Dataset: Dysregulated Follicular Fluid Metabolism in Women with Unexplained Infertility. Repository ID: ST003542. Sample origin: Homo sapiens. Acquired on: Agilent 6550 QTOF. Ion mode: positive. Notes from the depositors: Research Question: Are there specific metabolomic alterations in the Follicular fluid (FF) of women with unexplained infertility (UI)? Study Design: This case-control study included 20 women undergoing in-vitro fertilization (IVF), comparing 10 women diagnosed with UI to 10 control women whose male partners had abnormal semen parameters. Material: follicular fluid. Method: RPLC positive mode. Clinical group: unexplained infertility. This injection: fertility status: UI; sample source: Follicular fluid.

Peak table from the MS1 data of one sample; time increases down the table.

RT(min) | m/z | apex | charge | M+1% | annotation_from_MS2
0.97 | 113.9619 | 4.0e4 | - | - |
0.97 | 201.0399 | 3.4e4 | - | - |
0.97 | 130.9767 | 3.2e4 | - | - |
0.97 | 141.9560 | 2.9e4 | - | - |
1.05 | 342.1353 | 2.2e6 | - | - | C12H24NO10+
1.05 | 142.9990 | 1.2e5 | - | - |
1.05 | 127.0217 | 9.0e4 | - | - |
1.05 | 185.0628 | 9.0e4 | - | - |
1.05 | 129.9915 | 7.8e4 | - | - |
1.05 | 188.0327 | 2.7e4 | - | - |
1.09 | 364.1170 | 4.1e5 | - | - |
1.09 | 202.0653 | 1.7e5 | - | - |
1.09 | 263.1562 | 2.9e4 | - | - |
1.15 | 203.0498 | 9.4e5 | 1 | 6 |
1.15 | 205.0649 | 1.7e5 | - | - |
1.15 | 365.1031 | 1.6e5 | 1 | 13 |
1.15 | 217.0647 | 6.1e4 | - | - |
1.15 | 266.1194 | 5.0e4 | 1 | 12 |
1.15 | 335.1400 | 4.4e4 | 1 | 14 |
1.15 | 381.0778 | 3.9e4 | - | - |
1.15 | 305.1299 | 3.8e4 | - | - |
1.15 | 248.1087 | 3.7e4 | 1 | 11 |
1.15 | 327.1120 | 3.7e4 | - | - |
1.15 | 349.1055 | 3.4e4 | 1 | 16 |
1.15 | 131.1156 | 2.8e4 | - | - |
1.21 | 261.0843 | 2.8e5 | 1 | 8 |
1.21 | 319.1454 | 1.6e5 | 1 | 15 |
1.21 | 258.0932 | 1.1e5 | - | - |
1.21 | 288.1036 | 9.4e4 | 1 | 14 |
1.21 | 180.0988 | 4.9e4 | 1 | 16 |
1.21 | 283.0657 | 3.3e4 | 1 | 14 |
1.21 | 431.1597 | 3.2e4 | 1 | 23 |
1.21 | 175.1159 | 3.2e4 | - | - |
1.21 | 130.0479 | 2.7e4 | - | - |
1.26 | 239.1024 | 3.3e5 | 1 | 9 |
1.26 | 208.1142 | 4.8e4 | 1 | 10 |
1.26 | 501.1511 | 4.0e4 | 1 | 20 |
1.26 | 190.1040 | 3.8e4 | - | - |
1.26 | 108.0424 | 3.8e4 | - | - |
1.26 | 149.0682 | 2.7e4 | - | - |
1.32 | 114.0643 | 1.9e6 | 1 | 4 |
1.32 | 146.0793 | 1.9e5 | - | - | C6H12NO3+
1.32 | 150.1097 | 6.2e4 | - | - |
1.32 | 188.0673 | 4.4e4 | - | - |
1.32 | 132.0746 | 4.4e4 | - | - |
1.40 | 132.0995 | 7.1e4 | 1 | 5 |
1.40 | 310.1237 | 3.5e4 | 1 | 19 |
1.46 | 160.0941 | 4.2e5 | 1 | 7 |
1.46 | 120.0789 | 4.0e5 | 1 | 9 |
1.46 | 166.0831 | 1.9e5 | 1 | 9 |
1.46 | 496.2108 | 8.5e4 | 1 | 25 |
1.46 | 103.0524 | 5.1e4 | - | - |
1.46 | 270.0916 | 4.4e4 | 1 | 12 |
1.46 | 153.0637 | 3.7e4 | - | - |
1.46 | 140.0681 | 3.7e4 | - | - |
1.46 | 168.0627 | 3.4e4 | - | - |
1.46 | 123.0528 | 2.9e4 | - | - |
1.53 | 184.0606 | 6.4e4 | - | - |
1.53 | 178.0830 | 5.5e4 | 1 | 9 |
1.53 | 175.0869 | 3.7e4 | - | - |
1.53 | 210.1085 | 2.7e4 | - | - |
1.58 | 162.1099 | 5.1e5 | 1 | 8 |
1.58 | 334.1602 | 1.6e5 | 1 | 17 |
1.58 | 266.1554 | 6.1e4 | 1 | 12 |
1.58 | 286.1395 | 4.9e4 | 1 | 21 |
1.58 | 120.0423 | 4.0e4 | - | - |
1.58 | 182.0779 | 3.8e4 | 1 | 14 |
1.58 | 142.9987 | 3.3e4 | - | - |
1.58 | 194.1140 | 2.9e4 | 1 | 15 |
1.65 | 158.1510 | 5.3e4 | 1 | 9 |
1.65 | 130.0842 | 4.5e4 | 1 | 9 |
1.73 | 181.0688 | 3.8e4 | - | - |
1.90 | 104.1055 | 2.1e6 | 1 | 5 |
1.90 | 118.0847 | 1.4e6 | 1 | 5 |
2.07 | 138.0527 | 1.2e6 | 1 | 7 |
2.07 | 258.1060 | 7.2e4 | 1 | 10 |
2.17 | 194.1140 | 5.8e4 | - | - |
2.17 | 236.1451 | 4.8e4 | 1 | 13 |
2.23 | 448.1900 | 2.9e4 | 1 | 24 |
2.30 | 146.1149 | 2.7e4 | 1 | 9 |
2.42 | 195.0845 | 8.1e4 | 1 | 10 |
2.69 | 204.1194 | 1.0e5 | 1 | 9 |
2.72 | 107.0421 | 3.7e4 | - | - |
2.99 | 208.1295 | 5.1e4 | 1 | 14 |
3.10 | 217.1012 | 1.5e5 | 1 | 8 |
3.10 | 195.1181 | 3.6e4 | - | - |
3.10 | 197.1248 | 2.8e4 | 1 | 13 |
3.30 | 202.1772 | 2.0e6 | 1 | 11 |
3.30 | 144.0995 | 3.8e5 | 1 | 7 |
3.30 | 102.0896 | 3.4e4 | 1 | 6 |
3.42 | 460.1899 | 2.9e4 | 1 | 24 |
3.54 | 298.1394 | 5.2e4 | 1 | 21 |
3.59 | 188.0675 | 3.2e5 | 1 | 11 |
3.59 | 247.1403 | 2.9e5 | 1 | 13 |
3.59 | 118.0628 | 5.3e4 | 1 | 8 |
3.59 | 144.0781 | 4.1e4 | 1 | 10 |
3.59 | 146.0576 | 3.1e4 | 1 | 11 |
3.77 | 165.0628 | 3.2e4 | 1 | 9 |
4.07 | 100.0741 | 1.9e5 | 1 | 5 |
4.07 | 314.1343 | 1.6e5 | 1 | 18 |
4.19 | 208.1304 | 5.9e6 | 1 | 13 |
4.19 | 318.1423 | 3.9e5 | 1 | 13 |
4.19 | 635.2787 | 3.7e5 | 1 | 28 |
4.19 | 259.0692 | 2.7e5 | 1 | 11 |
4.19 | 760.1426 | 2.3e5 | 1 | 27 |
4.19 | 340.1236 | 9.6e4 | 1 | 15 |
4.19 | 180.0988 | 6.8e4 | 1 | 10 |
4.19 | 138.0523 | 3.5e4 | 1 | 8 |
4.26 | 231.1165 | 5.2e4 | 1 | 10 |
4.32 | 156.0995 | 1.5e6 | 1 | 7 |
4.32 | 229.1512 | 2.4e5 | 1 | 11 |
4.39 | 262.1034 | 1.5e5 | 1 | 14 |
4.39 | 390.1489 | 5.8e4 | 1 | 22 |
4.44 | 358.1596 | 1.2e5 | 1 | 21 |
4.44 | 111.0420 | 1.0e5 | - | - |
4.44 | 227.1714 | 6.3e4 | 1 | 14 |
4.51 | 261.1273 | 5.1e5 | - | - |
4.51 | 239.1451 | 1.8e5 | 1 | 10 |
4.51 | 330.1650 | 1.0e5 | 1 | 20 |
4.51 | 346.2171 | 7.6e4 | 1 | 18 |
4.58 | 326.1342 | 2.5e5 | 1 | 19 |
4.58 | 476.2209 | 3.6e4 | 1 | 25 |
4.58 | 194.1140 | 2.9e4 | 1 | 24 |
4.64 | 356.1441 | 1.8e5 | 1 | 20 |
4.70 | 328.1499 | 4.2e5 | 1 | 18 |
4.70 | 272.1815 | 5.3e4 | 1 | 17 |
4.70 | 245.1320 | 4.6e4 | 1 | 11 |
4.70 | 283.0928 | 3.6e4 | - | - |
4.78 | 114.0896 | 8.3e5 | 1 | 6 |
4.78 | 363.2109 | 3.5e4 | 1 | 25 |
4.85 | 158.1151 | 3.9e5 | - | - |
4.92 | 314.1708 | 2.2e6 | 1 | 20 |
4.92 | 246.2025 | 1.1e5 | 1 | 12 |
4.92 | 275.1420 | 3.5e4 | - | - |
4.98 | 241.1508 | 7.3e4 | 1 | 15 |
5.05 | 185.1256 | 4.2e5 | 1 | 10 |
5.05 | 126.0890 | 2.2e5 | 1 | 7 |
5.05 | 389.1724 | 6.7e4 | 1 | 18 |
5.05 | 125.1048 | 6.2e4 | - | - |
5.05 | 367.1907 | 5.4e4 | 1 | 17 |
5.05 | 207.1067 | 3.9e4 | - | - |
5.10 | 305.1527 | 3.2e5 | 1 | 12 |
5.10 | 283.1709 | 2.0e5 | 1 | 13 |
5.10 | 300.1971 | 1.0e5 | 1 | 14 |
5.10 | 279.0926 | 8.8e4 | - | - |
5.10 | 257.1109 | 6.1e4 | - | - |
5.10 | 274.1371 | 3.2e4 | - | - |
5.10 | 328.1844 | 2.8e4 | 1 | 21 |
5.16 | 316.2073 | 3.8e5 | 1 | 16 |
5.16 | 323.0414 | 3.3e4 | - | - |
5.16 | 344.1800 | 3.1e4 | 1 | 22 |
5.16 | 325.0395 | 3.0e4 | - | - |
5.16 | 301.0595 | 2.9e4 | - | - |
5.23 | 222.1449 | 9.3e4 | 1 | 14 |
5.23 | 221.1660 | 3.5e4 | 2 | 26 |
5.31 | 416.2219 | 1.1e5 | 1 | 18 |
5.31 | 130.1564 | 4.8e4 | 1 | 8 |
5.31 | 170.1146 | 3.9e4 | - | - |
5.36 | 577.2619 | 1.2e5 | - | - |
5.36 | 597.2874 | 3.5e4 | 1 | 40 |
5.36 | 333.0986 | 2.7e4 | 1 | 22 |
5.44 | 428.2433 | 1.7e5 | 1 | 17 |
5.49 | 344.2233 | 4.1e5 | 1 | 14 |
5.49 | 349.1784 | 3.0e5 | 1 | 14 |
5.49 | 433.1992 | 2.6e5 | 1 | 18 |
5.49 | 327.1966 | 2.3e5 | 1 | 15 |
5.49 | 192.0988 | 1.9e5 | 1 | 11 |
5.49 | 411.2166 | 1.2e5 | 1 | 18 |
5.49 | 323.1183 | 1.1e5 | 1 | 31 |
5.49 | 318.1628 | 9.7e4 | 1 | 23 |
5.49 | 301.1366 | 8.6e4 | 1 | 14 |
5.49 | 456.2738 | 6.9e4 | 1 | 21 |
5.49 | 372.2533 | 5.0e4 | - | - |
5.49 | 372.1746 | 3.7e4 | 1 | 24 |
5.53 | 485.3522 | 3.0e5 | 1 | 26 |
5.53 | 243.1794 | 1.9e5 | 2 | 29 |
5.53 | 521.3279 | 1.2e5 | 1 | 25 |
5.53 | 364.1094 | 2.7e4 | - | - |
5.60 | 342.1660 | 7.8e6 | 1 | 21 |
5.60 | 297.1080 | 2.7e5 | 1 | 17 |
5.60 | 265.0818 | 9.8e4 | 1 | 20 |
5.60 | 299.1228 | 4.7e4 | 1 | 18 |
5.60 | 282.0843 | 3.3e4 | 1 | 24 |
5.60 | 237.0872 | 2.7e4 | - | - |
5.65 | 238.0959 | 4.3e5 | 1 | 12 |
5.65 | 125.0130 | 7.5e4 | 1 | 7 |
5.65 | 381.9984 | 3.2e4 | - | - |
5.65 | 207.0538 | 2.8e4 | - | - |
5.71 | 340.2543 | 1.4e5 | 1 | 17 |
5.71 | 340.1489 | 5.2e4 | - | - |
5.71 | 446.2522 | 2.7e4 | - | - |
5.77 | 387.1753 | 3.3e5 | 1 | 22 |
5.77 | 105.0680 | 8.9e4 | 1 | 9 |
5.77 | 404.2007 | 4.8e4 | 1 | 26 |
5.83 | 477.2249 | 5.8e5 | 1 | 21 |
5.83 | 472.2695 | 5.0e5 | 1 | 22 |
5.83 | 286.2123 | 3.8e5 | 1 | 18 |
5.83 | 432.2325 | 3.3e5 | 1 | 23 |
5.83 | 455.2427 | 2.2e5 | 1 | 20 |
5.83 | 500.2999 | 1.6e5 | 1 | 22 |
